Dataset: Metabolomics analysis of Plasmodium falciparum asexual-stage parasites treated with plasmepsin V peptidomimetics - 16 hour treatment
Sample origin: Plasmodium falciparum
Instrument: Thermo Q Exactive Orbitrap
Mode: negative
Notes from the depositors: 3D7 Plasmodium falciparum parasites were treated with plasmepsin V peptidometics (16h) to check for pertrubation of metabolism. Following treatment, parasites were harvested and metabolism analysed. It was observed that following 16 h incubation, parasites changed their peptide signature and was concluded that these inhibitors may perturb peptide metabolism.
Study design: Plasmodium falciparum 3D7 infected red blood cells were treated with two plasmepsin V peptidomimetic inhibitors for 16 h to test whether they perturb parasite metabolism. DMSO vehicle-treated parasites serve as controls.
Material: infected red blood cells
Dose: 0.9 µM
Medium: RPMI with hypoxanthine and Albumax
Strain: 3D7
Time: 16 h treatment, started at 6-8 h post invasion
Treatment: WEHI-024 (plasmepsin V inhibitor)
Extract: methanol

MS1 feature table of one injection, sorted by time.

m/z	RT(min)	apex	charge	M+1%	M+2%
98.397	3.66	1.9e5	-	-	-
92.615	3.66	1.3e5	-	-	-
367.230	3.66	1.2e5	-	-	-
755.491	3.66	1.2e5	-	-	-
367.359	3.66	1.1e5	-	-	-
1023.463	3.66	1.0e5	-	-	-
102.990	3.66	7.7e4	-	-	-
1004.692	3.67	3.1e5	-	-	-
881.518	3.67	2.7e5	-	-	-
1000.478	3.67	2.6e5	-	-	-
872.506	3.67	2.4e5	-	-	-
165.019	3.67	2.4e5	-	-	-
87.730	3.67	2.1e5	-	-	-
225.149	3.67	1.3e5	-	-	-
962.479	3.67	1.2e5	-	-	-
90.170	3.69	3.4e5	-	-	-
419.780	3.69	2.8e5	-	-	-
337.185	3.69	1.3e5	-	-	-
87.506	3.69	1.1e5	-	-	-
648.469	3.69	1.1e5	-	-	-
92.840	3.70	3.2e5	-	-	-
909.549	3.70	2.7e5	-	-	-
339.185	3.70	2.6e5	-	-	-
309.280	3.70	1.3e5	-	-	-
239.140	3.70	1.0e5	-	-	-
348.388	3.70	9.9e4	-	-	-
92.067	3.70	9.0e4	-	-	-
717.482	3.72	3.2e5	-	-	-
415.753	3.72	2.8e5	-	-	-
309.153	3.72	2.4e5	-	-	-
892.495	3.72	2.2e5	-	-	-
299.149	3.73	2.6e5	-	-	-
122.972	3.73	1.3e5	-	-	-
295.264	3.75	2.4e5	-	-	-
339.327	3.75	2.1e5	-	-	-
294.886	3.75	1.1e5	-	-	-
391.753	3.76	3.2e5	-	-	-
314.901	3.76	2.8e5	-	-	-
299.259	3.78	2.3e5	-	-	-
250.145	3.78	2.0e5	-	-	-
511.303	3.78	1.0e5	-	-	-
768.358	3.79	3.1e5	-	-	-
665.536	3.79	2.0e5	-	-	-
239.088	3.79	1.8e5	-	-	-
184.960	3.79	1.3e5	-	-	-
712.295	3.81	3.5e5	-	-	-
793.556	3.81	3.5e5	-	-	-
637.506	3.81	3.4e5	-	-	-
663.522	3.81	3.0e5	-	-	-
313.079	3.81	2.7e5	-	-	-
850.524	3.81	2.6e5	-	-	-
285.222	3.81	2.6e5	-	-	-
872.599	3.81	2.6e5	-	-	-
330.252	3.81	2.1e5	-	-	-
223.028	3.81	7.4e4	-	-	-
619.587	3.82	2.2e5	-	-	-
323.169	3.82	1.8e5	-	-	-
90.951	3.82	8.4e4	-	-	-
297.280	3.84	3.4e5	-	-	-
737.496	3.84	3.2e5	-	-	-
745.559	3.84	2.6e5	-	-	-
684.266	3.84	1.8e5	-	-	-
822.495	3.85	2.5e5	-	-	-
796.390	3.85	2.0e5	-	-	-
632.596	3.85	1.8e5	-	-	-
228.920	3.85	1.2e5	-	-	-
91.288	3.85	1.1e5	-	-	-
144.981	3.85	1.0e5	-	-	-
768.552	3.87	3.2e5	-	-	-
309.171	3.87	2.6e5	-	-	-
816.543	3.87	2.3e5	-	-	-
930.569	3.87	2.1e5	-	-	-
632.639	3.87	1.8e5	-	-	-
255.188	3.88	3.3e5	-	-	-
283.325	3.88	2.5e5	-	-	-
903.543	3.88	2.4e5	-	-	-
225.072	3.88	1.9e5	-	-	-
101.989	3.88	1.5e5	-	-	-
841.548	3.88	9.8e4	-	-	-
94.068	3.88	5.4e4	-	-	-
255.284	3.90	3.0e5	-	-	-
91.177	3.90	2.6e5	-	-	-
538.515	3.90	1.9e5	-	-	-
753.562	3.90	1.8e5	-	-	-
702.514	3.90	1.7e5	-	-	-
269.212	3.90	1.6e5	-	-	-
1010.519	3.90	1.6e5	-	-	-
926.538	3.91	3.4e5	-	-	-
220.147	3.91	3.3e5	-	-	-
848.513	3.91	2.8e5	-	-	-
277.181	3.91	2.6e5	-	-	-
271.228	3.91	2.1e5	-	-	-
242.221	3.91	2.0e5	-	-	-
239.202	3.91	1.9e5	-	-	-
233.103	3.91	9.8e4	-	-	-
690.508	3.91	7.3e4	-	-	-
712.494	3.93	2.8e5	-	-	-
377.158	3.93	2.0e5	-	-	-
867.562	3.93	1.5e5	-	-	-
834.594	3.93	1.2e5	-	-	-
96.970	3.93	6.3e4	-	-	-
221.082	3.94	3.4e5	-	-	-
905.560	3.94	3.4e5	-	-	-
869.578	3.94	2.4e5	-	-	-
878.540	3.94	1.4e5	-	-	-
154.087	3.94	1.4e5	-	-	-
195.139	3.94	5.9e4	-	-	-
91.064	3.94	5.8e4	-	-	-
871.660	3.96	2.6e5	-	-	-
151.015	3.96	2.4e5	-	-	-
620.599	3.96	2.0e5	-	-	-
299.202	3.96	1.5e5	-	-	-
840.544	3.98	2.6e5	-	-	-
91.177	3.98	2.2e5	-	-	-
255.269	3.98	1.1e5	-	-	-
225.173	3.98	8.0e4	-	-	-
648.625	3.99	3.2e5	-	-	-
718.533	3.99	2.8e5	-	-	-
90.953	3.99	1.7e5	-	-	-
726.546	3.99	1.5e5	-	-	-
281.232	3.99	9.2e4	-	-	-
988.536	3.99	8.0e4	-	-	-
352.323	3.99	7.1e4	-	-	-
171.067	3.99	6.0e4	-	-	-
777.570	4.01	3.5e5	-	-	-
223.110	4.01	3.2e5	-	-	-
924.523	4.01	2.4e5	-	-	-
524.299	4.01	2.3e5	-	-	-
544.267	4.01	2.0e5	-	-	-
927.540	4.01	1.8e5	-	-	-
234.064	4.01	1.8e5	-	-	-
277.144	4.01	1.6e5	-	-	-
952.557	4.01	1.4e5	-	-	-
798.491	4.01	1.4e5	-	-	-
311.100	4.01	1.3e5	-	-	-
193.051	4.01	1.1e5	-	-	-
823.585	4.02	2.9e5	-	-	-
800.505	4.02	2.6e5	-	-	-
928.552	4.02	2.1e5	-	-	-
358.154	4.02	1.8e5	-	-	-
380.317	4.02	1.6e5	-	-	-
906.562	4.02	1.2e5	-	-	-
91.289	4.02	1.0e5	-	-	-
207.139	4.02	6.8e4	-	-	-
866.558	4.04	2.6e5	-	-	-
522.283	4.04	2.2e5	-	-	-
728.561	4.04	1.9e5	-	-	-
688.494	4.04	1.5e5	-	-	-
235.170	4.04	1.2e5	-	-	-
535.311	4.04	1.1e5	-	-	-
273.925	4.04	5.3e4	-	-	-
308.296	4.05	3.4e5	-	-	-
700.530	4.05	2.5e5	1	58	-
247.072	4.05	1.2e5	-	-	-
817.544	4.05	1.2e5	-	-	-
806.560	4.05	1.1e5	-	-	-
336.306	4.05	6.5e4	-	-	-
824.504	4.07	1.3e5	-	-	-
364.359	4.07	9.7e4	-	-	-
368.884	4.07	5.9e4	-	-	-
228.969	4.08	1.1e5	-	-	-
832.578	4.08	8.3e4	-	-	-
950.541	4.08	6.8e4	-	-	-
841.550	4.08	5.8e4	-	-	-
345.146	4.08	5.6e4	-	-	-
845.646	4.10	1.6e5	1	33	-
228.894	4.10	1.3e5	-	-	-
269.129	4.10	1.1e5	-	-	-
188.963	4.10	8.6e4	-	-	-
342.139	4.10	6.1e4	-	-	-
213.150	4.10	5.6e4	-	-	-
599.320	4.11	2.9e5	1	41	-
848.518	4.11	1.7e5	-	-	-
1008.507	4.11	1.0e5	-	-	-
348.888	4.11	6.9e4	-	-	-
188.907	4.11	6.7e4	-	-	-
848.672	4.11	5.4e4	-	-	-
305.122	4.11	5.3e4	-	-	-
268.083	4.13	1.9e5	-	-	-
387.156	4.13	1.2e5	-	-	-
498.290	4.13	1.1e5	-	-	-
613.802	4.13	5.6e4	-	-	-
227.166	4.14	9.8e4	-	-	-
157.137	4.16	1.6e5	-	-	-
238.108	4.16	1.5e5	-	-	-
954.570	4.16	1.1e5	-	-	-
206.960	4.16	6.4e4	-	-	-
761.548	4.17	3.1e5	-	-	-
254.103	4.17	2.3e5	-	-	-
616.472	4.17	1.5e5	-	-	-
872.668	4.17	1.1e5	-	-	-
957.655	4.17	1.1e5	-	-	-
823.497	4.17	1.0e5	-	-	-
273.925	4.17	6.1e4	-	-	-
839.567	4.17	5.7e4	-	-	-
368.384	4.19	1.6e5	-	-	-
228.976	4.19	1.1e5	-	-	-
785.543	4.19	1.1e5	-	-	-
309.299	4.19	1.0e5	-	-	-
359.161	4.19	5.4e4	-	-	-
